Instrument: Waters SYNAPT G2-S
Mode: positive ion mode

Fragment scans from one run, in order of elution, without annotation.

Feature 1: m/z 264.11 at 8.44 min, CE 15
       mz    RA (%)
  69.0821        55
  71.0999        51
  73.0624        39
  83.0224        62
  90.0703        40
  91.0675        56
 123.1306        58
 129.0849        44
 129.0892        62
 132.0768        51
 132.0873        61
 159.0099        76
 164.0827        57
 180.0753        43
 198.0855        45
 201.9346        46
 207.8696        48
 210.0863       100
 227.0397        72
 228.0961        51
 243.0038        37
 244.9413        49

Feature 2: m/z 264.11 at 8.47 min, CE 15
       mz    RA (%)
  73.0595       100
  87.0390        37
  90.0683        52
 108.0572        56
 114.0814        66
 129.0862        48
 132.0774        65
 159.0065        42
 164.0963        42
 173.1270        68
 180.8831        52
 183.9220        56
 189.0219        49
 194.9026        48
 201.8905        44
 208.9454        39
 210.0906        45
 211.0835        39
 219.8907        40
 221.9382        47
 225.0348        46
 248.1936        44

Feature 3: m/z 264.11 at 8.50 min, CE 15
       mz    RA (%)
  68.0590        33
  73.0592        45
  85.0429        46
  92.0704        34
  97.0402        41
 110.0744        43
 110.0955        39
 115.0526        38
 129.0856        78
 132.0792        47
 144.0763        30
 145.0644        32
 162.8454        44
 168.0769        31
 169.9056        34
 186.0914        46
 186.1065        38
 187.9299        30
 210.0876        43
 227.0967        40
 228.0958        46
 246.1056       100

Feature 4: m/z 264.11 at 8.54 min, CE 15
       mz    RA (%)
  57.0457        80
  68.0248        76
  72.0572        51
  83.0212        71
  91.0707       100
 114.0686        49
 122.0717        73
 123.0678        69
 128.0827        56
 129.0856        88
 130.0781        68
 132.0799        79
 144.0815        44
 150.0655        73
 170.9263        90
 185.1046        68
 202.0123        68
 208.9103        61
 211.0894        64
 220.9076        47
 228.0945        66
 246.1005        90

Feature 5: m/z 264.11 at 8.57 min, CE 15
       mz    RA (%)
  61.0420        41
  72.0578        65
  73.0588       100
  80.0631        45
  91.0708        41
 107.0624        39
 107.0984        35
 109.0662        39
 115.9756        35
 126.0663        42
 129.0854        57
 132.0787        35
 144.0762        38
 164.0822        65
 168.0784        38
 186.1049        35
 189.0069        42
 197.1031        59
 208.0317        36
 223.0769        69
 228.0956        50
 246.1077        61

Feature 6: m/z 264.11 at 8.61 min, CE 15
       mz    RA (%)
  60.0574        24
  80.0623        68
  84.0575        28
  91.0699       100
 100.0632        31
 101.0353        32
 102.0680        30
 102.0854        27
 114.0673        29
 129.0864        27
 132.0795        45
 138.0651        36
 144.0780        49
 165.9132        29
 167.0932        23
 173.9762        26
 174.0880        44
 192.0745        32
 195.9161        27
 209.0844        23
 228.0913        23
 246.1042        63

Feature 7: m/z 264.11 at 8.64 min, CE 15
       mz    RA (%)
  57.0806        63
  70.0768        59
  81.0440        84
 109.0815        61
 112.0254        49
 124.0766        55
 130.9812        49
 132.0774        98
 136.0773        65
 141.9151        49
 146.0737        90
 157.9611        47
 166.9432        67
 181.9465        53
 186.0875        90
 189.0999        47
 200.1007        69
 210.0849        95
 228.0981       100
 240.9759        61
 246.1102        57
 261.9196        59

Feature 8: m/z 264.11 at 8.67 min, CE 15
       mz    RA (%)
  84.0583        94
 106.0771        44
 114.0673        59
 122.0720        43
 128.9979        51
 129.0848        57
 132.0775        74
 134.0933        65
 144.9723        68
 167.0974        67
 170.9264        51
 171.0069        51
 176.9223        44
 179.0907        67
 193.0865        70
 196.9641        54
 197.9709        44
 203.9161        43
 210.0857        52
 216.0946        57
 228.0977        65
 246.1041       100

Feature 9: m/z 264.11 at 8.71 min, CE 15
       mz    RA (%)
  69.0445        41
  72.0565        23
  81.0461        43
  91.0714        70
  92.0714        44
  92.0787        33
 102.0848        54
 110.9880        23
 124.9689        24
 129.0856        34
 132.0791       100
 135.0917        23
 139.0498        25
 144.0788        31
 163.0649        41
 191.0706        25
 201.9238        26
 207.0296        28
 226.9538        41
 228.0962        48
 244.9407        43
 246.9504        41

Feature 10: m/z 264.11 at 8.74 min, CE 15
       mz    RA (%)
  84.0564        44
  85.0413        56
  86.0721        40
  87.0062        27
  98.0739        29
  98.9871        56
 129.0855       100
 132.0792        42
 133.0798        55
 138.0676        36
 139.0965        41
 144.0784        70
 152.9140        30
 165.0786        67
 184.8999        30
 185.9727        47
 198.1057        27
 215.9362        31
 222.9748        30
 243.0046        27
 243.0511        28
 245.8923        31

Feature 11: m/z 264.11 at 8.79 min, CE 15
       mz    RA (%)
  56.0615        18
  67.9473        23
  73.0590        40
  84.0561        31
  87.0118        20
  91.0696       100
 114.0702        21
 128.0825        24
 132.0786        67
 149.1196        25
 156.0748        30
 161.1064        18
 168.0774        18
 174.0668        29
 185.1036        33
 187.7802        21
 210.0809        31
 217.8549        21
 221.1103        31
 228.1016        31
 229.1089        22
 247.1140        31

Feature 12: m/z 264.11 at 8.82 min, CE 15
       mz    RA (%)
  68.0618        79
  80.9610        47
  96.0558        77
 102.9820        40
 131.0713        37
 132.0787        87
 133.0476        44
 137.0858        68
 151.1247        40
 159.1292        37
 162.8922        42
 165.0772        45
 186.9720        77
 189.0730        37
 192.0793        81
 203.9811       100
 210.0792        55
 210.0870        37
 222.8481        41
 228.0956        45
 246.1066       100
 247.1096        77

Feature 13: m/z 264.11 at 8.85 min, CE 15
       mz    RA (%)
  68.0446        31
  84.0569        62
  89.0746        30
  91.0702        81
 122.0740       100
 132.0776        32
 144.0778        48
 152.1044        46
 156.9021        33
 168.0770        32
 169.0786        32
 173.9692        32
 181.0627        46
 182.0914        50
 183.0983        52
 193.0968        50
 193.9335        38
 197.9719        65
 202.0751        31
 202.9465        38
 211.0864        85
 220.8732        36

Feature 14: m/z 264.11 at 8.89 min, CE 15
       mz    RA (%)
  73.0592        32
  91.0706        26
  98.9891        42
 109.0910        24
 110.0712        45
 111.0705        30
 112.0486        21
 126.0701        29
 129.0860        74
 132.0789        21
 135.0648        21
 138.9856        20
 144.0760        50
 149.0339        20
 167.0900        25
 198.0889        33
 207.0265        30
 214.7861        23
 228.0971        55
 228.9005        24
 246.1085       100
 251.9036        27

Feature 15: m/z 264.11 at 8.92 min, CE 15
       mz    RA (%)
  55.0289        49
  73.0582        76
  81.0450        63
  84.9720        53
  91.0701       100
  96.0582        84
 108.0575        82
 110.0723        98
 128.0837        90
 133.1142        77
 135.0694        54
 144.0802        56
 147.0185        47
 151.0448        49
 156.8843        49
 167.0965        49
 174.0833        76
 177.9483        54
 185.1038        67
 225.0419        97
 241.0889        61
 246.1008        65

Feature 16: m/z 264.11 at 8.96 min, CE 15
       mz    RA (%)
  73.0400        49
  82.0770        67
  85.0404        35
  91.0696        45
  96.0554        37
 110.0702        28
 114.0667        64
 114.0795        42
 116.0853        41
 116.9999        51
 122.0739        42
 129.0851       100
 132.0771        87
 132.0816        28
 191.0826        30
 213.0971        31
 218.8739        29
 225.0989        33
 228.0933        56
 228.1011        36
 243.0483        36
 246.1063        99

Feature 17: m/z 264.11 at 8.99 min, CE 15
       mz    RA (%)
  83.0630        29
  87.0582        34
 108.0584        47
 110.9876        28
 116.0827        37
 122.0949        36
 129.0854        54
 132.0564        50
 132.0745        28
 133.0099        47
 138.0780        46
 164.9374        41
 167.0942       100
 168.1071        28
 176.0997        41
 207.0793        32
 218.8300        29
 229.8127        28
 236.9221        28
 241.8992        40
 245.9487        36
 248.1750        33

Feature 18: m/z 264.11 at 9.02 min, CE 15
       mz    RA (%)
  54.0565        29
  58.0289        29
  83.0250        29
  85.0425       100
  91.0702        75
 114.9237        30
 119.0038        53
 132.0800        54
 134.0352        29
 134.0730        36
 142.9322        38
 146.0714        43
 151.9265        42
 193.0087        34
 196.9380        32
 207.0260        36
 207.1141        35
 210.0842        58
 219.0986        32
 228.0998        45
 246.1011        28
 246.1061        99

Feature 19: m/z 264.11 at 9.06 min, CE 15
       mz    RA (%)
  95.0710        41
 106.0908        23
 110.0750        45
 118.0918        26
 119.0983        22
 125.0363        25
 132.0784       100
 132.0945        30
 133.0829        29
 142.9849        23
 144.0739        24
 153.1382        27
 157.0835        29
 166.0621        23
 185.1026        26
 190.9980        25
 203.9012        40
 210.0396        23
 210.0886        23
 213.0914        24
 228.0934        44
 245.1213        23

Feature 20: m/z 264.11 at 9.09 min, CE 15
       mz    RA (%)
  83.0728        44
  98.9842        48
 108.0554        69
 109.0666        69
 114.0677        98
 119.0859        46
 124.0737        44
 126.0677        78
 129.0005        54
 132.0766        56
 136.0757        85
 149.0822        44
 156.0796        57
 176.0916        63
 198.9088        56
 200.1011        48
 210.0837       100
 213.0914        55
 222.1140        56
 224.0592        46
 226.9871        44
 254.0177        52

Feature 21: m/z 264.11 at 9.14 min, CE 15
       mz    RA (%)
  57.0577        56
  83.0610        44
  95.0731        55
  97.0423        63
 107.0963        30
 108.0597        32
 114.0694        31
 117.0018        32
 126.0661        34
 129.0840       100
 132.0794        63
 138.0907        66
 140.0847        51
 143.0620        30
 145.9090        39
 147.0124        32
 156.9052        48
 174.9990        33
 219.0292        29
 220.8799        29
 228.0957        72
 242.9050        51

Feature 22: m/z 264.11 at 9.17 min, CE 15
       mz    RA (%)
  83.0242        53
  84.0578        39
  85.0626        33
  97.0684        37
  98.9878        32
 110.0704        33
 114.0669        70
 114.0796        36
 129.0769        29
 129.0857        49
 132.0769        47
 132.0811        29
 148.9913        30
 155.0950        49
 167.0943       100
 181.9388        36
 196.8510        59
 198.9380        48
 210.0841        64
 210.1002        40
 228.0949        41
 246.1044        52

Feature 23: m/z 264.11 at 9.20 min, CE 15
       mz    RA (%)
  81.0851        37
  85.0418        79
 107.0824        61
 113.0073        40
 115.0526        34
 117.0029        49
 120.9966        34
 121.0645        40
 122.0718        39
 138.0659        65
 146.0940        49
 174.0871        37
 198.0847        57
 201.0309        40
 210.0855       100
 223.9368        37
 224.9076        34
 224.9915        50
 227.1088        70
 236.1037        66
 240.8673        70
 245.2343        34

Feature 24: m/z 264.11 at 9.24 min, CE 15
       mz    RA (%)
  64.8846        45
  80.0610        59
  83.0211        62
  84.9709        50
  91.0686        77
 108.0574        60
 109.0408        41
 114.0677        64
 120.0578        46
 121.1162        61
 128.0837        93
 134.9536        57
 136.0746        50
 138.0909        59
 145.0800        79
 167.0949       100
 178.1702        62
 187.1100        70
 209.1035        46
 210.0812        64
 241.9032        80
 247.2490        59

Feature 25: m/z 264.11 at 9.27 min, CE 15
       mz    RA (%)
  84.0578        83
  96.0578        74
  98.9898        68
 114.0673        84
 114.0778        77
 116.9214        53
 128.0833        66
 128.9653        70
 129.0813        62
 132.0795        96
 144.0785        77
 167.0943        70
 181.0291        68
 181.8716        77
 185.9102        51
 191.0978       100
 191.1168        68
 207.0891        53
 211.9098        53
 218.2262        85
 223.9647        51
 246.1057        64

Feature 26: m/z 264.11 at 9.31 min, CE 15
       mz    RA (%)
 127.0606        62
 128.9981        56
 137.0310        48
 138.0670        46
 149.0840        46
 158.9642        66
 166.0902        62
 167.0944        87
 169.0191        71
 185.1040        46
 185.1091        48
 185.8804        58
 186.0856        71
 189.0213       100
 190.9375        48
 196.9454        54
 207.0796        56
 209.1004        58
 219.9987        48
 221.9123        50
 228.0979        94
 255.2511        58

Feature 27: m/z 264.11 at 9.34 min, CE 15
       mz    RA (%)
  72.0823        20
  73.0596        30
  81.0655        28
  82.0443        19
  84.0579        28
  97.0411        21
  98.0026        25
 118.0763        24
 133.0658        38
 137.0821        20
 139.1018        28
 143.0290        19
 145.0218        41
 148.0857        18
 151.1024        35
 163.0708        29
 168.9357        24
 174.0870       100
 176.1202        18
 218.9499        18
 228.0961        24
 250.1270        24

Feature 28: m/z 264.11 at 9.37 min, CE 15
       mz    RA (%)
  60.0566        59
  67.9485        44
  72.0566        34
  73.0586        32
 110.0723        52
 114.0827        37
 116.9984        61
 122.0742        93
 131.1013        42
 132.0793        49
 133.0629        51
 147.0557        39
 154.9555        34
 156.0776        30
 174.0676        46
 183.1198        37
 185.8978        58
 205.0750        49
 210.0835        31
 218.8789        34
 246.1064       100
 248.2451        30

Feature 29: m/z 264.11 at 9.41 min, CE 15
       mz    RA (%)
  81.0490        78
  84.9740        32
  91.0720        65
  92.0701        32
  98.0722        54
 114.0697       100
 120.0575        35
 128.0777        66
 133.0843        35
 139.0513        39
 144.0789        41
 161.1426        30
 163.8940        45
 167.0914        76
 176.1131        42
 177.1012        31
 177.1221        39
 194.9106        31
 220.8746        43
 228.0959        91
 230.8921        35
 246.1069        68

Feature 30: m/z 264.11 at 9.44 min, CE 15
       mz    RA (%)
  71.9411        40
  83.0230        44
  96.0572        33
 108.0578        45
 109.0655        33
 109.1146        33
 114.0661        33
 120.0567       100
 126.0686        32
 132.0764        69
 135.0923        37
 167.0947        37
 168.0977        56
 174.0876        55
 185.1056        87
 187.1025        32
 190.0705        40
 210.0875        62
 219.9635        36
 225.0748        40
 228.0953        48
 246.1058        75

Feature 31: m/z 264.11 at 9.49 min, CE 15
       mz    RA (%)
  67.9502        67
  82.0790        53
  97.0187        53
 101.0366        59
 110.0744        47
 114.0673        53
 114.0725        47
 114.0773        75
 120.9972        80
 132.0783        65
 139.1225        59
 166.0621        49
 168.0790       100
 169.1146        57
 174.0871        82
 180.1539        51
 188.1087        47
 192.0749        53
 192.2278        55
 196.1242        45
 197.0060        55
 197.9402        53

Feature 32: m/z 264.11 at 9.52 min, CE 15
       mz    RA (%)
  73.0590        61
  87.0044        35
 110.0714        46
 114.0692        45
 129.0854       100
 132.0564        35
 132.0774        78
 138.0909        32
 155.0918        40
 156.9014        47
 156.9890        54
 170.1086        36
 170.9260        41
 181.8710        31
 185.1066        38
 189.0219        35
 191.1552        31
 203.9031        32
 210.1033        47
 224.1128        32
 225.0289        35
 225.0387        72

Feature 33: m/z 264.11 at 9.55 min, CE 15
       mz    RA (%)
  69.0464        86
  73.0583        83
  79.0650        75
  85.0787        78
  97.0792        58
 101.0358        94
 121.0400        97
 122.0717        66
 123.1291        58
 129.0368        58
 129.0859       100
 132.1142        72
 139.1235        75
 145.0818        58
 148.0512        67
 153.9707        81
 154.0622        61
 170.0637        89
 185.1058        64
 207.0279        58
 227.1064        61
 228.0945        58

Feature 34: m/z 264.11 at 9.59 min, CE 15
       mz    RA (%)
  73.0587        36
  82.0422        56
  93.0816        59
  95.0998        53
  98.9876        86
 101.0370        39
 122.0715        82
 128.0812        42
 129.0874        38
 132.0907        41
 138.0668        45
 157.1123        38
 162.9843        45
 164.9263        39
 174.0645        41
 180.8983        42
 207.0263        45
 207.1298        39
 214.9362        39
 226.1810        39
 228.0977        77
 246.1057       100

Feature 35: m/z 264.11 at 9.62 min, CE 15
       mz    RA (%)
  67.9473        41
  71.9416        52
  82.0431        80
 108.0597        51
 110.9892        43
 114.0667        64
 126.1396        48
 130.9037        48
 138.0908        54
 148.0891        56
 171.8713        41
 171.8763        58
 174.0877        63
 178.1794        55
 185.1077       100
 189.0100        44
 196.1235        63
 198.0904        43
 218.1132        48
 222.0903        43
 247.1408        52
 250.1857        93

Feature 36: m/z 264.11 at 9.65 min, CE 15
       mz    RA (%)
  57.0476        38
  83.0729        32
  85.0400        37
  95.0976        42
 107.0985        49
 108.0608        53
 122.0699        67
 123.1049        79
 128.0833        42
 129.0864        47
 131.9837        39
 138.0687        63
 144.9695        54
 150.0692        70
 165.1762        41
 174.0650        68
 174.0870        36
 179.0952        32
 183.1292       100
 197.1263        37
 207.0269        39
 221.9070        49

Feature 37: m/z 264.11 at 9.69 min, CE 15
       mz    RA (%)
  79.0670        42
  83.0206        45
  85.0414        52
  94.0796        44
  97.0762        50
 102.9621        39
 109.0652        45
 110.0708        66
 114.0668        44
 114.0796        67
 126.0646        61
 131.0705        45
 136.0872        38
 164.0826        72
 165.9131        47
 167.0950        75
 192.9238        41
 203.9029        45
 225.1628        42
 227.8634        38
 228.0953        47
 246.1080       100

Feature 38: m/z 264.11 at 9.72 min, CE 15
       mz    RA (%)
  69.0814        21
  79.0667        21
  96.0564        31
  96.9758        20
 110.9872        28
 114.0695        24
 126.0686        35
 129.0869        21
 132.0762        28
 138.0694        34
 138.0909        49
 168.0773        30
 174.0883        71
 174.9879        26
 189.0191        41
 194.9905        21
 200.8657        24
 200.9543        29
 208.0991        21
 228.0912        41
 231.1080        22
 246.1044       100

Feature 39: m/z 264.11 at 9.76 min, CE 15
       mz    RA (%)
  69.0466        58
  71.0641        50
  74.0638        89
  80.0632        84
  84.0590        89
  84.9713       100
  92.0632        53
 124.1205        55
 128.9657        79
 134.1181        50
 156.0457        71
 159.0081        53
 167.0888        92
 171.1240       100
 175.9967        68
 181.1409        92
 192.9360        79
 210.0782        55
 212.9432        53
 216.0910        55
 227.9791        63
 246.1113        66

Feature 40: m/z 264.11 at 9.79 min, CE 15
       mz    RA (%)
  69.0469        29
  84.9736       100
 103.0525        23
 114.0790        33
 120.0782        24
 127.0637        24
 128.9986        40
 134.1212        57
 135.0927        37
 156.9042        25
 171.0387        24
 179.0148        35
 195.1155        25
 204.0997        24
 205.1176        26
 208.9708        45
 210.0867        29
 221.1617        27
 221.9156        34
 246.1042        44
 246.1107        24
 252.0108        28

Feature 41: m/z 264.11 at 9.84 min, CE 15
       mz    RA (%)
  73.0606        44
  81.0471        56
  95.0635        42
 105.0797        67
 108.0569        60
 110.0711       100
 114.0680        58
 126.0666        49
 127.0519        95
 129.0820        40
 132.0566        61
 144.0757        63
 145.0826        44
 147.1294        58
 149.1489        60
 159.1293        65
 168.0763        49
 196.8940        56
 200.9194        58
 219.1855        58
 220.9188        88
 228.0929        75

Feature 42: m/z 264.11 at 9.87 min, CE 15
       mz    RA (%)
  67.9492        66
  81.0839        38
  90.9927        39
 107.0723        39
 114.0691        43
 117.0018        45
 117.0852        95
 123.0687        61
 129.0872        52
 132.0780       100
 132.0874        50
 138.0899        41
 139.0532        66
 154.0838        45
 156.0758        45
 159.0096        80
 162.0677        43
 203.9258        43
 210.0217        39
 210.0883        79
 221.1258        55
 246.0979        48

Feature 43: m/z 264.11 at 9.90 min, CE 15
       mz    RA (%)
  83.0622        63
 110.9906        57
 121.1125        67
 123.0580        63
 129.0849        51
 132.0540        82
 132.0784        78
 136.0491        99
 139.0984        59
 142.9876        63
 144.0805        70
 146.9046        51
 167.0928       100
 176.1694        55
 181.0397        70
 185.9102        57
 193.1298        57
 201.0018        55
 206.8359        74
 207.0262        61
 215.1058        59
 246.1060        59

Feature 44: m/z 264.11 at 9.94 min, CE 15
       mz    RA (%)
  70.9070        47
  80.0632        47
  85.0425        89
  87.0432        53
  91.0708        60
 107.0963        55
 110.0715        51
 113.0038        48
 118.9396        64
 125.0842        57
 126.0681        49
 132.0772        98
 140.0832        55
 152.0811       100
 167.0941        49
 176.0908        53
 200.8688        49
 210.0879        60
 215.1019        66
 218.1172        77
 222.8933        53
 222.9631        62

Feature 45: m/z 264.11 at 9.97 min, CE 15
       mz    RA (%)
  58.0406        47
  81.0477        46
  84.9720        88
  96.0581        51
 114.9577        49
 123.0754        40
 126.9589        74
 129.0832        46
 133.0907        42
 135.0161       100
 144.0751        67
 167.0943        40
 167.1933        47
 177.0175        40
 201.1529        58
 202.8851        44
 210.0896        42
 216.8990        47
 225.0388        40
 237.1112        70
 246.1037        53
 255.9476        60

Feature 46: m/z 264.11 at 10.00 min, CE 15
       mz    RA (%)
  65.9527        48
  69.0471        39
  85.0421        34
 113.0828        46
 132.0765       100
 152.9329        32
 167.0934        44
 174.0895        41
 177.1003        32
 180.8850        32
 185.1002        71
 185.1062        34
 186.0873        48
 187.0816        34
 190.0573        41
 192.0763        62
 203.8991        44
 204.9592        41
 206.0977        34
 207.1866        32
 224.0880        42
 246.1068        59

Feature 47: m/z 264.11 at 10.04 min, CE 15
       mz    RA (%)
  83.0650        60
  83.9489        47
  85.0404        48
  85.0445        53
  91.0687        87
  93.0441        49
 115.0663        49
 132.0759       100
 138.0950        49
 144.0789        64
 167.0972        49
 171.0900        57
 174.9808        55
 178.0895        53
 186.0968        49
 188.1057        51
 193.0911        77
 197.9021        70
 202.8808        55
 206.1465        83
 212.9447        68
 236.2137        55

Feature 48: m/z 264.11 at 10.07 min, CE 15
       mz    RA (%)
  67.9467        47
  81.0143        47
  83.0216       100
  85.0239        60
 110.0727        55
 136.0873        53
 139.1010        91
 144.0820        67
 148.0698        51
 165.0637        64
 174.0851        94
 174.0899        50
 184.8979        89
 185.1022        80
 189.0180        87
 206.2083        71
 208.8981        53
 210.0432        51
 210.0827        76
 219.2218        53
 223.9200        62
 243.0728        58

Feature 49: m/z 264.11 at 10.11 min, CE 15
       mz    RA (%)
  51.9541        66
  73.0586        65
  86.1079        44
 102.9598        44
 110.0730        56
 114.0680        63
 123.9716        39
 127.0519        42
 129.0849        59
 132.0784        95
 134.0748        47
 147.0064        54
 156.0772        51
 167.0982        63
 182.9400        47
 182.9795       100
 186.1053        39
 193.0990        56
 198.9382        58
 208.1059        39
 228.1000        41
 246.1033        41

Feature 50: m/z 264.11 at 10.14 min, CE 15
       mz    RA (%)
  67.0675        69
  73.0587        43
  91.0699        87
 103.0863        43
 107.0737        60
 132.0765        98
 133.0836        43
 138.0882        47
 139.0716        41
 144.0754        41
 152.1071        54
 163.1336        98
 167.0943        43
 169.9256        54
 183.0808        70
 203.8935        43
 207.0856       100
 208.0935        55
 234.0910        45
 234.9645        57
 235.0954        41
 246.0985        43

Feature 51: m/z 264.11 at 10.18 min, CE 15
       mz    RA (%)
  65.0498        25
  67.9413        51
  72.0570        30
  73.0601        33
  94.0769        32
  96.0570       100
 110.0734        38
 114.0795        48
 123.0692        49
 129.0847        54
 132.0573        26
 133.1005        26
 138.0666        49
 152.0757        29
 173.0535        26
 174.0884        32
 187.9897        29
 217.0977        31
 218.0910        54
 219.0993        68
 222.9222        27
 235.1385        32

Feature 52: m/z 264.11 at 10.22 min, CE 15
       mz    RA (%)
  71.9160        35
  72.0568        42
  84.0569        63
  86.0732        42
  95.0999        92
  98.0374        52
 102.9834        38
 111.0952        57
 129.0828        37
 132.0810        38
 139.1017        51
 146.0397        86
 148.0471        46
 152.1161        45
 153.1518        38
 173.9745        48
 186.0851        51
 202.8527        38
 205.0906        35
 224.9894        42
 228.0951       100
 246.1020        72

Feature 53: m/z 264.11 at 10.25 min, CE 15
       mz    RA (%)
  81.0477        44
  83.0618        38
  84.0578        43
  95.0983        36
  96.0601        66
  98.0723       100
 108.0582        67
 108.0927        55
 125.0855        34
 130.0910        48
 131.0707        36
 137.0838        60
 139.0528        45
 142.9573        47
 144.0811        40
 163.1607        53
 173.1052        38
 174.0855        38
 188.9377        38
 191.1068        76
 210.0863        48
 249.1615        72

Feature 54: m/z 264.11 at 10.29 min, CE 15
       mz    RA (%)
  63.9004        29
  98.9874        35
 100.0514        29
 104.0627        32
 109.1131        40
 122.0738        31
 122.0812        32
 122.0940        31
 127.1245        63
 129.0848        40
 132.0758       100
 133.1117        31
 140.1580        31
 151.1020        31
 163.9734        40
 174.0852        33
 175.1048        74
 185.1245        29
 197.1048        33
 223.0824        55
 228.0879        29
 245.1794        29

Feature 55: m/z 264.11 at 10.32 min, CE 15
       mz    RA (%)
  85.0419        98
  85.0772        65
  87.0462        55
  91.0693        57
  95.0634        44
  96.0570       100
 119.0721        51
 132.0748        95
 132.0782        98
 135.1279        43
 138.0945        84
 139.0993        49
 150.0628        63
 156.0745        63
 169.9859        49
 205.8958        71
 210.0873        45
 216.0782        67
 236.1038        45
 241.0133        59
 242.1496        57
 246.1060        69

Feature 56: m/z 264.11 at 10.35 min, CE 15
       mz    RA (%)
  69.0124        13
  70.0411        13
  72.0564        32
  85.0432        27
  96.0568        13
 105.0838        15
 107.0625       100
 109.0529        21
 128.0749        18
 131.0618        15
 159.0912        18
 174.0668        16
 185.1051        20
 191.1907        27
 205.1342        13
 207.1427        16
 210.0946        20
 215.1187        15
 228.0914        18
 228.0984        34
 246.1050        13
 246.1256        18

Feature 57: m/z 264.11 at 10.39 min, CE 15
       mz    RA (%)
  87.0441        35
 110.9887        35
 116.0816        81
 122.0499        37
 123.0813        42
 126.0656        56
 138.1498        48
 146.0730        60
 147.0927        77
 159.0063        48
 162.1501        95
 167.0938        79
 168.0760       100
 171.0983        42
 175.1599        40
 206.1027        56
 210.0962        44
 211.0991        50
 228.0976        92
 246.1015        69
 246.2346        35
 257.8951        35

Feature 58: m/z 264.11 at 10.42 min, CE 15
       mz    RA (%)
  69.0470        46
  71.0618        56
  83.0608        44
  96.0574        54
 100.0834        62
 110.0723        67
 114.0664       100
 119.0474        44
 144.0106        44
 156.9670        50
 159.0052        65
 175.1447        42
 177.9474        42
 186.9156        48
 193.1287        52
 202.9043        83
 211.0895        54
 219.0984        44
 222.9421        65
 223.0955        77
 228.0945        44
 246.1042        96

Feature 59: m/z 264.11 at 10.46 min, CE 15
       mz    RA (%)
  68.0627        23
  86.0227        27
  96.0557        24
 103.0911       100
 108.0557        31
 111.0699        30
 132.0788        75
 134.0984        23
 141.0776        28
 146.0736        24
 149.1407        25
 163.1572        25
 174.0885        51
 187.0375        24
 198.0815        25
 202.9641        35
 207.0261        25
 207.0890        27
 210.0843        30
 212.9274        38
 229.1017        24
 248.9630        24

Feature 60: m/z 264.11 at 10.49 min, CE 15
       mz    RA (%)
  54.0445        32
  72.0562        59
  81.0829        60
  82.0799        34
  91.0707        48
  95.0985        35
 101.1077        33
 107.0758        29
 110.0723        44
 129.0823        49
 132.0780        61
 138.0657        47
 146.9894        33
 147.0626        33
 151.8797        33
 163.0958        35
 164.1367        51
 174.0856        63
 184.8985        48
 189.1373        40
 210.0862       100
 246.1076        31
